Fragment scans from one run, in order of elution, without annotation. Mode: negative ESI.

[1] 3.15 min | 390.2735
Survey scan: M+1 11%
mz:69.0332 int:6 / mz:390.2742 int:1000.

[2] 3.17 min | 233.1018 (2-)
mz:79.9563 int:59 / mz:96.9592 int:1000 / mz:120.0802 int:18 / mz:233.1007 int:467.

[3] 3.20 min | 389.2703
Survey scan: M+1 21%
mz:69.0335 int:5 / mz:389.2707 int:1000.

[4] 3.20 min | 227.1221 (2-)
mz:57.9745 int:9 / mz:72.9917 int:8 / mz:79.9560 int:8 / mz:86.0602 int:168 / mz:93.0335 int:21 / mz:96.9592 int:61 / mz:121.0286 int:13 / mz:165.1275 int:18 / mz:183.1387 int:24 / mz:209.1184 int:16 / mz:227.1222 int:1000.

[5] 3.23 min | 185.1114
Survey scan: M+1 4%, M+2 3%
mz:57.9746 int:150 / mz:140.0532 int:57 / mz:185.1116 int:1000.

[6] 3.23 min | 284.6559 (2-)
mz:79.9564 int:12 / mz:95.9513 int:14 / mz:96.9591 int:110 / mz:284.6563 int:1000.

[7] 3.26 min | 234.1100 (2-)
mz:79.9563 int:20 / mz:86.0601 int:13 / mz:91.0543 int:7 / mz:95.9513 int:6 / mz:96.9592 int:222 / mz:98.0601 int:12 / mz:98.9547 int:6 / mz:147.0446 int:21 / mz:164.0712 int:85 / mz:234.1102 int:1000 / mz:327.1276 int:14 / mz:371.2595 int:27.

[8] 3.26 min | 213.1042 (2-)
mz:58.9412 int:25 / mz:79.9563 int:279 / mz:84.5464 int:24 / mz:92.7864 int:25 / mz:93.0334 int:68 / mz:95.9512 int:483 / mz:96.9592 int:593 / mz:121.7993 int:27 / mz:133.6281 int:27 / mz:141.1024 int:29 / mz:205.0518 int:25 / mz:213.1053 int:1000 / mz:219.0689 int:35 / mz:233.0858 int:37 / mz:273.1172 int:242 / mz:286.1238 int:81 / mz:287.1327 int:225 / mz:288.1396 int:73 / mz:300.1400 int:35 / mz:301.1473 int:125 / mz:367.1961 int:350 / mz:382.2193 int:286.

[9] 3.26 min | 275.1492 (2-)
mz:77.9476 int:5 / mz:78.0552 int:5 / mz:78.0931 int:7 / mz:79.9560 int:25 / mz:89.3391 int:6 / mz:95.9514 int:39 / mz:96.9592 int:252 / mz:155.4820 int:5 / mz:183.6887 int:7 / mz:244.1308 int:8 / mz:253.1356 int:6 / mz:275.1490 int:1000 / mz:299.1324 int:10 / mz:300.3293 int:15 / mz:393.1759 int:8 / mz:423.2229 int:35.

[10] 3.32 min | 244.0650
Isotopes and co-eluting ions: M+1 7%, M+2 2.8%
mz:73.0107 int:1000 / mz:79.9564 int:33 / mz:96.0445 int:22 / mz:126.0552 int:287 / mz:164.0202 int:21 / mz:168.1025 int:13 / mz:170.0456 int:12 / mz:244.0649 int:67.

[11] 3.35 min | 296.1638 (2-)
mz:120.0810 int:214 / mz:124.0760 int:681 / mz:134.0965 int:53 / mz:233.6219 int:215 / mz:245.1661 int:67 / mz:254.1794 int:87 / mz:255.1854 int:45 / mz:257.1671 int:53 / mz:259.1822 int:51 / mz:274.6619 int:47 / mz:291.1721 int:77 / mz:296.1637 int:240 / mz:298.1687 int:48 / mz:299.1772 int:72 / mz:342.1591 int:1000 / mz:343.1659 int:198 / mz:364.2410 int:55 / mz:379.2642 int:90 / mz:423.2536 int:119 / mz:424.2619 int:59 / mz:467.2437 int:486 / mz:468.2526 int:65.

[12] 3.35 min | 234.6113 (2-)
mz:79.9564 int:33 / mz:95.9512 int:8 / mz:96.9592 int:422 / mz:97.9585 int:7 / mz:98.9549 int:15 / mz:234.6116 int:1000 / mz:327.1281 int:7 / mz:328.1305 int:7 / mz:329.1434 int:7 / mz:372.2627 int:41 / mz:373.2752 int:7.

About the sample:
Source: Homo sapiens
Instrument: Thermo Q Exactive HF hybrid Orbitrap
Study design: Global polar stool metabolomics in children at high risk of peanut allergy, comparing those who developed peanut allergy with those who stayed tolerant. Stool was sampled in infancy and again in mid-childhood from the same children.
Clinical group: not peanut allergic (tolerant)
Material: feces
Sample: allergic infant: Tolerant 8 yrs; chromatography: HILIC; SeQuant ZIC-pHILIC (150 x 2.1 mm,5um)
Dataset: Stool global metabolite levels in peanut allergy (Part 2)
